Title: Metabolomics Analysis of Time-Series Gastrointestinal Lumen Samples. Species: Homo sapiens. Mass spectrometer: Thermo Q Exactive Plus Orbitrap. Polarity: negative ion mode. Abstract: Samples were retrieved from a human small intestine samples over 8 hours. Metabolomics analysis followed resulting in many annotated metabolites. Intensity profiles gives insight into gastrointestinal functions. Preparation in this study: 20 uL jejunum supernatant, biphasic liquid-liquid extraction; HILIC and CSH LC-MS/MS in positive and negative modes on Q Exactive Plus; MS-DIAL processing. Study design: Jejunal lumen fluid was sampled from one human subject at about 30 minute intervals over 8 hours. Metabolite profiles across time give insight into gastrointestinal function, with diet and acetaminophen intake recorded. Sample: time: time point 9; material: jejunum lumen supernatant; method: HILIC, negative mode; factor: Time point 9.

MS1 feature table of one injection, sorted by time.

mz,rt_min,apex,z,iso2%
711.219,9.79,7.6e4,1,-
317.146,9.80,8.0e4,-,-
89.023,9.80,3.2e5,-,-
549.166,9.81,1.9e5,1,7
246.072,9.81,1.1e5,-,-
246.145,9.82,3.1e5,1,-
102.932,9.82,8.3e4,-,-
387.113,9.82,5.3e5,1,3
341.108,9.82,2.7e5,1,-
533.171,9.83,4.7e5,1,7
211.083,9.83,2.5e5,1,-
377.085,9.83,1.3e5,1,38
102.932,9.84,1.2e5,-,-
192.928,9.84,1.9e5,-,-
191.005,9.84,1.2e5,-,-
146.922,9.84,2.4e5,1,39
132.866,9.84,1.4e5,-,-
90.932,9.84,9.8e4,-,-
292.980,9.84,8.0e4,-,-
282.120,9.84,7.7e4,1,-
194.923,9.85,7.7e4,-,-
362.131,9.86,1.3e5,1,-
132.866,9.87,1.6e5,-,-
135.028,9.87,4.9e5,-,-
133.013,9.87,1.9e5,-,-
399.045,9.87,1.6e5,1,-
545.150,9.87,1.5e5,1,-
89.023,9.87,2.7e5,-,-
132.866,9.89,1.6e5,-,-
711.219,9.89,7.9e4,1,14
112.984,9.89,4.1e5,-,-
241.093,9.89,2.2e5,-,-
159.092,9.89,1.4e5,-,-
96.968,9.89,1.3e5,-,-
202.119,9.89,1.0e5,1,-
191.063,9.90,1.2e5,-,-
268.104,9.90,1.1e5,-,-
274.140,9.91,1.5e5,1,-
133.013,9.92,2.2e5,-,-
89.023,9.94,3.1e5,-,-
135.028,9.94,4.8e5,-,-
325.125,9.94,9.4e4,1,-
665.214,9.95,9.8e4,1,-
232.129,9.96,1.6e5,1,-
405.100,9.98,5.2e5,1,3
112.984,9.98,4.5e5,-,-
259.043,9.98,3.7e5,1,-
133.013,9.98,3.1e5,-,-
331.983,9.98,2.8e5,1,-
132.866,9.98,1.9e5,-,-
75.007,9.98,1.2e5,-,-
460.179,10.00,9.2e4,1,-
259.140,10.00,8.9e4,1,-
89.023,10.01,2.8e5,-,-
191.103,10.02,1.4e5,-,-
243.041,10.02,5.2e5,1,10
112.984,10.02,4.1e5,-,-
96.958,10.02,1.5e5,-,-
89.023,10.03,2.8e5,-,-
239.016,10.04,2.9e5,1,11
367.051,10.04,2.4e5,1,-
191.007,10.04,1.1e5,-,-
132.866,10.05,2.0e5,-,-
196.922,10.06,6.0e5,-,-
304.981,10.06,1.9e5,-,-
237.887,10.06,1.5e5,1,-
97.958,10.06,1.5e5,-,-
174.936,10.06,1.1e5,-,-
336.858,10.06,1.1e5,-,-
196.930,10.06,9.9e4,-,-
291.002,10.06,9.7e4,-,-
195.926,10.06,9.6e4,-,-
277.023,10.06,8.5e4,-,-
176.915,10.06,8.0e4,-,-
207.013,10.06,1.0e5,-,-
451.054,10.07,3.2e5,1,73
391.104,10.07,1.7e5,1,-
405.117,10.07,1.0e5,1,-
135.028,10.07,5.8e5,-,-
135.047,10.07,5.4e5,-,-
133.013,10.07,4.8e5,1,-
355.087,10.07,2.5e5,1,-
209.029,10.07,1.2e5,-,-
311.005,10.07,1.2e5,-,-
439.075,10.07,1.1e5,1,-
111.007,10.07,1.0e5,-,-
135.047,10.08,5.4e5,-,-
112.984,10.08,3.4e5,-,-
89.023,10.08,2.9e5,-,-
191.106,10.10,7.4e4,1,-
130.982,10.11,3.5e5,1,-
259.031,10.11,9.2e4,-,-
272.958,10.12,4.3e5,1,27
130.982,10.12,4.2e5,1,15
116.927,10.12,1.3e5,-,-
170.869,10.12,8.2e4,-,-
305.036,10.12,1.8e5,1,12
373.010,10.12,9.2e4,1,29
114.987,10.13,2.5e5,1,15
126.879,10.13,7.5e4,-,-
226.965,10.13,1.2e5,-,-
160.840,10.14,1.7e5,-,-
112.984,10.15,3.4e5,-,-
162.838,10.15,1.5e5,1,-
135.028,10.18,1.8e5,-,-
89.023,10.19,2.6e5,-,-
146.937,10.20,1.5e5,-,-
135.047,10.20,3.3e5,-,-
96.959,10.21,2.7e5,-,-
112.984,10.22,4.0e5,-,-
132.866,10.23,2.3e5,-,-
191.047,10.23,1.1e5,-,-
191.102,10.23,9.1e4,-,-
135.047,10.24,3.4e5,-,-
549.166,10.24,1.9e5,1,7
146.937,10.24,1.6e5,-,-
133.013,10.24,1.3e5,-,-
695.224,10.24,1.1e5,1,-
539.137,10.24,1.0e5,1,39
75.007,10.24,1.0e5,-,-
191.103,10.24,9.3e4,-,-
132.866,10.25,2.3e5,-,-
146.937,10.25,1.6e5,1,7
160.975,10.27,1.1e5,-,-
75.007,10.29,1.1e5,-,-
191.008,10.29,1.0e5,1,-
96.959,10.29,2.1e5,-,-
135.028,10.29,1.9e5,-,-
469.202,10.30,4.0e5,1,5
133.013,10.30,1.6e5,1,-
191.045,10.30,1.1e5,-,-
331.983,10.30,9.9e4,-,-
89.023,10.30,2.9e5,-,-
191.005,10.31,1.0e5,-,-
112.984,10.32,4.3e5,-,-
135.047,10.32,3.0e5,-,-
191.101,10.32,9.4e4,-,-
112.984,10.33,4.1e5,-,-
132.866,10.35,2.7e5,-,-
146.937,10.35,2.0e5,1,-
133.013,10.35,1.5e5,-,-
96.968,10.35,1.0e5,-,-
191.104,10.36,8.7e4,-,-
158.977,10.36,4.8e5,-,-
195.050,10.36,3.4e5,-,-
132.866,10.36,3.2e5,-,-
146.937,10.36,2.2e5,-,-
162.838,10.36,1.7e5,-,-
96.959,10.36,1.4e5,-,-
316.928,10.36,1.2e5,1,-
75.007,10.36,1.0e5,-,-
290.980,10.36,8.0e4,-,-
89.023,10.37,2.8e5,-,-
112.984,10.38,4.5e5,-,-
158.977,10.38,4.4e5,-,-
96.968,10.38,9.7e4,-,-
135.048,10.38,2.6e5,-,-
133.013,10.40,1.1e5,-,-
191.008,10.40,7.5e4,-,-
89.023,10.40,2.5e5,-,-
135.047,10.41,2.4e5,-,-
259.043,10.41,4.7e5,-,-
158.977,10.41,3.6e5,-,-
132.866,10.41,3.2e5,-,-
160.841,10.41,2.0e5,-,-
170.832,10.41,1.7e5,-,-
249.014,10.41,1.4e5,1,35
96.959,10.41,1.3e5,-,-
135.028,10.41,1.3e5,-,-
276.033,10.41,1.1e5,-,-
96.968,10.41,1.0e5,-,-
280.951,10.41,7.6e4,-,-
146.937,10.42,2.5e5,-,-
146.960,10.42,1.1e5,-,-
89.023,10.44,2.7e5,-,-
96.968,10.44,8.3e4,-,-
75.007,10.45,1.0e5,-,-
321.013,10.47,2.0e5,-,-
135.048,10.48,1.6e5,-,-
178.948,10.48,1.2e5,-,-
89.023,10.48,2.8e5,1,5
434.871,10.48,1.0e5,-,-
146.960,10.49,2.2e5,-,-
175.958,10.49,1.8e5,-,-
304.913,10.50,5.1e5,-,-
112.984,10.50,4.1e5,-,-
146.960,10.50,2.3e5,-,-
126.879,10.50,1.5e5,-,-
372.900,10.50,1.0e5,-,-
89.023,10.51,2.6e5,-,-
158.977,10.51,1.9e5,-,-
75.007,10.51,9.5e4,-,-
102.947,10.51,1.2e5,-,-
96.968,10.51,8.7e4,-,-
146.937,10.52,3.1e5,-,-
128.876,10.52,8.4e4,-,-
162.838,10.53,2.0e5,-,-
146.960,10.54,2.1e5,-,-
126.880,10.54,1.5e5,-,-
158.977,10.56,1.6e5,-,-
